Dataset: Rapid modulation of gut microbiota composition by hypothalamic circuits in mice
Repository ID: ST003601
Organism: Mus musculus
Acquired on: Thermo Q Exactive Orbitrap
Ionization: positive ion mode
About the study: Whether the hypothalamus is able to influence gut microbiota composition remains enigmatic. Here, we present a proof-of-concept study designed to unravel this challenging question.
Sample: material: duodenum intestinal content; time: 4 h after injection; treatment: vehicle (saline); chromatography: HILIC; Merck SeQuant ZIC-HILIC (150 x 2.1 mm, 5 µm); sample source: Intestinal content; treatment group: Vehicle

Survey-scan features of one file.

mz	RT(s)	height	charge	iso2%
213.1232	1049	5.8e4	-	-
190.1073	1049	5.7e4	-	-
90.0944	1049	5.4e4	-	-
219.1338	1049	5.4e4	-	-
115.0725	1049	4.7e4	-	-
199.1077	1049	4.7e4	-	-
400.2951	1049	4.6e4	-	-
643.3733	1049	4.0e4	-	-
113.1074	1049	3.9e4	-	-
172.0967	1049	3.8e4	-	-
141.0481	1049	3.8e4	-	-
170.1175	1049	3.6e4	-	-
310.1757	1052	1.7e5	-	-
110.0600	1052	1.4e5	-	-
83.0404	1052	1.4e5	-	-
298.1505	1052	5.8e4	-	-
388.2298	1052	5.5e4	-	-
278.1278	1052	5.3e4	-	-
146.0812	1055	1.4e6	1	-
118.0662	1055	3.0e5	-	-
284.1350	1055	1.9e5	-	-
288.2279	1059	4.4e5	1	-
218.1498	1059	3.7e5	-	-
144.6177	1059	1.5e5	-	-
243.1086	1059	1.5e5	-	-
81.0481	1059	4.1e4	-	-
213.0982	1062	7.5e5	-	-
270.1193	1062	1.5e5	-	-
213.6392	1062	1.2e5	-	-
301.1868	1062	8.8e4	-	-
235.0799	1062	7.6e4	-	-
153.1135	1062	6.2e4	-	-
289.1867	1065	2.8e5	-	-
333.1875	1065	8.7e4	-	-
336.2440	1065	7.6e4	-	-
358.2084	1065	5.9e4	-	-
138.1026	1068	9.4e4	-	-
303.1772	1068	8.7e4	-	-
142.9385	1068	7.0e4	-	-
164.9205	1068	4.1e4	-	-
154.0611	1068	4.1e4	-	-
183.9651	1068	3.9e4	-	-
226.9361	1068	3.6e4	-	-
152.1264	1072	4.1e5	-	-
331.1973	1072	1.1e5	-	-
197.1284	1072	3.9e4	-	-
167.1179	1075	2.7e5	-	-
268.1379	1075	1.2e5	-	-
332.1924	1075	7.9e4	-	-
513.3084	1075	7.7e4	-	-
127.0979	1075	3.8e4	-	-
173.1648	1078	1.1e5	-	-
76.0394	1081	1.4e6	-	-
302.2435	1081	1.0e6	1	-
365.2392	1081	2.2e5	-	-
287.2439	1081	1.3e5	-	-
243.1702	1081	1.1e5	-	-
338.2201	1081	7.9e4	-	-
83.0662	1081	6.6e4	-	-
319.1974	1081	6.4e4	-	-
179.1178	1081	5.2e4	-	-
148.0869	1081	4.2e4	-	-
168.0655	1081	4.0e4	-	-
276.1664	1088	1.6e6	1	-
170.1651	1088	1.4e6	1	-
232.1402	1088	6.6e5	-	-
114.0629	1088	2.6e5	-	-
349.2078	1088	2.4e5	-	-
275.1711	1088	2.3e5	-	-
144.6178	1088	2.1e5	-	-
298.1483	1088	1.4e5	-	-
83.0396	1088	1.4e5	-	-
345.2127	1088	7.9e4	-	-
172.1080	1088	6.9e4	-	-
355.2834	1088	3.8e4	-	-
353.2682	1088	3.6e4	-	-
83.0689	1088	3.6e4	-	-
199.1428	1091	4.3e5	-	-
190.1316	1091	1.1e5	-	-
218.1498	1097	1.1e6	1	-
145.1447	1097	3.7e5	-	-
240.1315	1097	1.7e5	-	-
79.9898	1101	6.6e5	-	-
83.0578	1101	3.5e5	-	-
289.1615	1101	1.4e5	-	-
385.2267	1101	9.8e4	-	-
185.1648	1101	9.2e4	-	-
114.0553	1101	8.8e4	-	-
363.1979	1101	6.8e4	-	-
347.2031	1101	5.5e4	-	-
115.0725	1101	4.1e4	-	-
158.0924	1101	3.6e4	-	-
114.0621	1104	3.2e5	-	-
114.0996	1104	1.0e5	-	-
248.1602	1107	1.6e6	1	-
137.0458	1107	1.6e6	-	-
150.0583	1107	1.4e6	-	-
144.1019	1107	5.3e5	-	-
270.1421	1107	2.6e5	-	-
291.1846	1107	2.3e5	-	-
130.0499	1107	1.8e5	-	-
169.1425	1107	1.4e5	-	-
114.0338	1107	1.3e5	-	-
305.1817	1107	1.0e5	-	-
117.1023	1107	6.9e4	-	-
155.0750	1107	4.4e4	-	-
355.1192	1107	4.4e4	-	-
213.1233	1107	3.9e4	-	-
174.1125	1107	3.8e4	-	-
219.1338	1107	3.6e4	-	-
204.1342	1110	4.6e5	-	-
139.0978	1110	2.0e5	-	-
90.0943	1110	4.3e4	-	-
97.0634	1110	3.6e4	-	-
262.1506	1117	5.2e5	-	-
246.1559	1117	4.6e5	-	-
284.1326	1117	7.7e4	-	-
122.0712	1117	4.5e4	-	-
76.0758	1120	2.3e5	-	-
150.0914	1120	4.0e4	-	-
218.1498	1123	3.1e5	-	-
110.0600	1123	1.4e5	-	-
261.1553	1123	1.2e5	-	-
156.0655	1123	5.3e4	-	-
226.1548	1123	4.5e4	-	-
152.0585	1123	4.2e4	-	-
146.0600	1123	4.0e4	-	-
353.2679	1123	3.7e4	-	-
230.2114	1123	3.5e4	-	-
206.1518	1126	2.4e5	2	-
275.1710	1126	1.1e5	-	-
376.3415	1126	3.6e4	-	-
88.0757	1130	1.0e6	-	-
194.1176	1130	2.1e5	-	-
175.1441	1130	7.9e4	-	-
138.0549	1130	4.9e4	-	-
164.1070	1130	4.0e4	-	-
758.5673	1130	3.7e4	-	-
158.1539	1130	3.7e4	-	-
142.0975	1130	3.6e4	-	-
123.0553	1133	8.2e5	-	-
246.1810	1133	7.9e4	-	-
373.3137	1133	5.3e4	-	-
234.1446	1136	2.9e5	-	-
130.1339	1136	7.4e4	-	-
256.1265	1136	6.5e4	-	-
114.0984	1139	1.0e5	-	-
142.9480	1139	6.5e4	-	-
291.0324	1139	3.8e4	-	-
188.1281	1139	3.7e4	-	-
170.1287	1139	3.6e4	-	-
156.1495	1143	4.8e5	-	-
114.0624	1143	3.1e5	-	-
152.1070	1143	5.2e4	-	-
156.1130	1149	6.5e4	-	-
202.1549	1149	4.9e4	-	-
109.0761	1152	1.1e5	-	-
114.0755	1152	3.7e4	-	-
240.9435	1152	3.5e4	-	-
137.0458	1155	1.6e6	-	-
150.0583	1155	1.1e6	-	-
130.1591	1155	9.6e5	-	-
610.5403	1155	9.6e4	-	-
114.0997	1155	8.8e4	-	-
114.0346	1155	8.1e4	-	-
374.3261	1155	3.8e4	-	-
283.1034	1155	3.7e4	-	-
144.9821	1159	1.2e6	-	-
83.0406	1159	1.3e5	-	-
127.1229	1159	7.2e4	-	-
228.1342	1159	4.6e4	-	-
117.1386	1159	3.7e4	-	-
144.1495	1162	4.0e5	-	-
143.1543	1162	4.5e4	-	-
171.1491	1168	5.4e5	1	-
83.0803	1168	1.4e5	-	-
195.0054	1168	3.6e4	-	-
118.0662	1171	2.9e5	-	-
201.1232	1171	1.1e5	-	-
145.1699	1171	7.9e4	-	-
126.0914	1171	6.8e4	-	-
210.1123	1171	6.7e4	-	-
217.1545	1171	6.4e4	-	-
121.9744	1171	5.4e4	-	-
295.2265	1171	5.3e4	-	-
112.0393	1171	4.3e4	-	-
190.1073	1171	4.1e4	-	-
112.0588	1171	4.0e4	-	-
161.1648	1175	8.5e4	-	-
204.1342	1175	4.2e4	-	-
151.0964	1178	1.8e5	-	-
144.9821	1181	1.2e6	-	-
192.9444	1181	1.9e5	-	-
123.0854	1181	1.7e5	-	-
80.9480	1181	1.2e5	-	-
208.9183	1181	7.1e4	-	-
172.0967	1181	3.8e4	-	-
250.9027	1181	3.6e4	-	-
223.9616	1181	3.6e4	-	-
199.9172	1181	3.5e4	-	-
